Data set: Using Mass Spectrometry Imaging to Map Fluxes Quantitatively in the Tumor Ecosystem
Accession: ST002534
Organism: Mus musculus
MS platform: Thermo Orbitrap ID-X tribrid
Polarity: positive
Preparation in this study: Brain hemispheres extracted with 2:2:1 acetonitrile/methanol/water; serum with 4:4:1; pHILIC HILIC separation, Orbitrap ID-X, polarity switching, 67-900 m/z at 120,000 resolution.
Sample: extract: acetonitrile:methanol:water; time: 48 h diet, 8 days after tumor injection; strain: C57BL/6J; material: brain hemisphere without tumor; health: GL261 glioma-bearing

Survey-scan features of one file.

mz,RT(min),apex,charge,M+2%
202.078,0.28,5.0e3,-,-
93.040,0.59,5.1e4,-,-
102.128,0.59,4.7e4,-,-
130.159,0.59,2.3e4,-,-
138.091,0.59,1.9e4,-,-
123.055,0.59,1.9e4,-,-
202.180,0.59,1.6e4,-,-
158.154,0.59,1.0e4,-,-
83.060,0.59,5.2e3,-,-
163.133,0.59,4.9e3,-,-
144.982,0.62,7.6e4,-,-
239.139,0.62,6.3e4,-,-
171.113,0.62,6.0e4,-,-
81.044,0.62,5.0e4,-,-
91.028,0.62,4.5e4,1,-
194.085,0.62,3.8e4,-,-
665.583,0.62,2.6e4,-,-
203.085,0.62,1.3e4,-,-
268.104,0.62,1.1e4,-,-
105.044,0.62,9.0e3,-,-
304.300,0.62,9.0e3,-,-
79.041,0.65,3.2e4,-,-
132.056,0.65,1.3e4,-,-
117.032,0.65,4.0e3,-,-
492.324,0.68,6.7e4,-,-
763.574,0.76,7.4e4,-,-
756.643,0.76,7.2e4,-,-
830.569,0.76,7.1e4,1,-
767.578,0.76,5.6e4,-,-
804.553,0.76,4.6e4,-,-
718.539,0.79,8.0e4,-,-
817.650,0.79,7.7e4,-,-
748.587,0.79,7.6e4,-,-
860.615,0.79,7.5e4,-,-
87.735,0.79,7.2e4,-,-
801.632,0.79,6.5e4,-,-
800.658,0.79,6.0e4,-,-
184.073,0.79,5.0e4,-,-
756.591,0.79,4.9e4,-,-
84.955,0.79,4.8e4,-,-
784.664,0.79,4.6e4,-,-
806.536,0.82,7.7e4,-,-
703.575,0.82,7.0e4,-,-
801.658,0.82,6.7e4,-,-
757.646,0.82,6.6e4,-,-
703.547,0.82,5.6e4,-,-
803.666,0.82,5.5e4,-,-
790.576,0.82,4.9e4,-,-
105.045,0.82,4.8e4,-,-
352.321,0.82,4.8e4,-,-
336.326,0.82,4.8e4,-,-
857.580,0.82,4.7e4,-,-
190.397,0.82,3.6e4,-,-
250.119,0.84,7.1e4,-,-
472.436,0.87,7.2e4,-,-
321.227,0.87,6.9e4,-,-
338.253,0.87,5.5e4,-,-
755.639,0.87,4.4e4,-,-
397.201,0.87,3.2e4,-,-
608.385,0.90,5.2e4,-,-
93.040,0.90,3.3e4,-,-
175.132,0.90,2.7e4,-,-
221.175,0.93,7.7e4,-,-
464.314,0.93,7.3e4,-,-
564.358,0.93,6.6e4,-,-
415.200,0.93,5.9e4,-,-
813.684,0.93,5.8e4,-,-
80.049,0.93,4.6e4,-,-
652.411,0.93,4.3e4,-,-
761.657,0.93,3.7e4,-,-
123.080,0.93,3.7e4,-,-
268.175,0.96,7.2e4,-,-
496.326,0.96,6.5e4,-,-
315.134,0.96,5.5e4,-,-
413.386,0.96,4.3e4,-,-
429.376,0.96,3.7e4,-,-
135.080,0.96,3.4e4,-,-
704.578,0.96,3.2e4,-,-
506.373,0.98,7.6e4,-,-
408.369,0.98,7.5e4,-,-
281.138,0.98,7.2e4,-,-
432.280,0.98,6.3e4,-,-
410.376,0.98,6.1e4,-,-
466.329,0.98,4.9e4,-,-
202.180,0.98,2.3e4,-,-
511.390,1.01,7.9e4,-,-
513.397,1.01,7.6e4,-,-
412.382,1.01,6.5e4,-,-
512.393,1.01,6.3e4,-,-
424.342,1.01,5.4e4,-,-
411.379,1.01,5.4e4,-,-
505.370,1.01,5.1e4,-,-
414.389,1.01,5.0e4,-,-
483.318,1.01,4.7e4,-,-
503.363,1.01,3.6e4,-,-
99.080,1.01,2.7e4,-,-
370.295,1.04,7.7e4,-,-
380.338,1.04,7.6e4,-,-
504.367,1.04,7.0e4,-,-
384.351,1.04,6.6e4,-,-
494.324,1.04,4.8e4,-,-
381.341,1.04,4.5e4,-,-
171.112,1.07,7.9e4,-,-
138.091,1.07,4.6e4,-,-
146.979,1.07,4.3e4,-,-
118.065,1.07,3.7e4,-,-
662.571,1.07,2.4e4,-,-
123.053,1.10,6.3e4,-,-
136.062,1.10,3.7e4,-,-
95.060,1.10,2.7e4,-,-
104.070,1.10,2.1e4,-,-
213.098,1.13,7.2e4,-,-
127.073,1.13,6.9e4,-,-
144.981,1.13,6.3e4,-,-
114.066,1.13,4.3e4,-,-
102.128,1.13,4.0e4,-,-
123.964,1.13,3.7e4,-,-
171.110,1.13,3.2e4,-,-
812.544,1.13,2.7e4,-,-
103.956,1.13,1.6e4,-,-
83.060,1.13,1.5e4,-,-
530.442,1.16,3.5e4,-,-
130.159,1.16,3.0e4,-,-
826.654,1.16,1.5e4,-,-
817.651,1.16,1.4e4,-,-
116.070,1.16,1.3e4,-,-
203.085,1.19,2.0e4,-,-
172.116,1.19,2.0e4,-,-
125.059,1.19,1.2e4,-,-
234.077,1.19,1.1e4,-,-
131.118,1.19,8.9e3,-,-
761.558,1.22,5.6e4,-,-
788.593,1.22,3.9e4,-,-
781.655,1.22,1.9e4,-,-
781.593,1.22,1.8e4,-,-
444.395,1.22,1.8e4,-,-
757.646,1.22,1.3e4,-,-
123.049,1.22,1.2e4,-,-
116.143,1.22,1.2e4,-,-
213.098,1.25,4.4e4,-,-
133.086,1.25,3.3e4,-,-
124.052,1.25,3.0e4,-,-
790.559,1.25,2.9e4,-,-
796.565,1.25,1.7e4,-,-
762.663,1.25,1.5e4,-,-
768.534,1.25,1.4e4,-,-
104.037,1.28,3.4e4,-,-
96.044,1.28,3.1e4,-,-
132.055,1.28,1.4e4,-,-
118.086,1.28,1.1e4,-,-
119.060,1.31,2.6e4,-,-
550.628,1.31,8.5e3,-,-
80.049,1.35,5.6e4,-,-
136.062,1.35,2.1e4,-,-
537.259,1.35,1.5e4,-,-
115.095,1.35,1.4e4,-,-
538.263,1.35,8.8e3,-,-
88.112,1.38,1.6e4,-,-
754.569,1.38,1.0e4,-,-
81.619,1.38,6.4e3,-,-
102.128,1.41,4.4e4,-,-
93.040,1.41,2.7e4,-,-
427.369,1.41,1.7e4,-,-
84.510,1.41,6.2e3,-,-
132.056,1.44,1.4e4,-,-
106.052,1.44,1.3e4,-,-
784.665,1.47,8.5e3,-,-
90.021,1.47,8.4e3,-,-
757.646,1.47,7.5e3,-,-
162.058,1.47,6.4e3,-,-
122.095,1.50,7.7e4,-,-
726.541,1.50,4.9e3,-,-
383.218,1.50,3.3e3,-,-
123.099,1.53,2.9e4,-,-
203.085,1.53,1.4e4,-,-
90.091,1.53,1.4e4,-,-
788.591,1.53,8.6e3,-,-
748.585,1.53,6.5e3,-,-
123.080,1.53,5.9e3,-,-
106.052,1.56,1.6e4,-,-
133.086,1.56,1.5e4,-,-
365.207,1.56,6.7e3,-,-
88.076,1.56,6.2e3,-,-
789.547,1.56,5.3e3,-,-
800.661,1.60,2.4e4,-,-
90.091,1.60,1.4e4,-,-
567.554,1.60,8.2e3,-,-
90.055,1.60,5.7e3,-,-
828.662,1.60,5.0e3,-,-
400.244,1.60,4.6e3,-,-
79.041,1.63,3.8e4,-,-
93.040,1.63,3.0e4,-,-
133.063,1.63,1.4e4,-,-
188.070,1.63,7.7e3,-,-
348.326,1.63,6.1e3,-,-
444.331,1.63,5.1e3,-,-
130.159,1.66,3.7e4,-,-
136.112,1.66,2.9e4,-,-
81.289,1.66,2.2e4,-,-
162.058,1.66,1.6e4,-,-
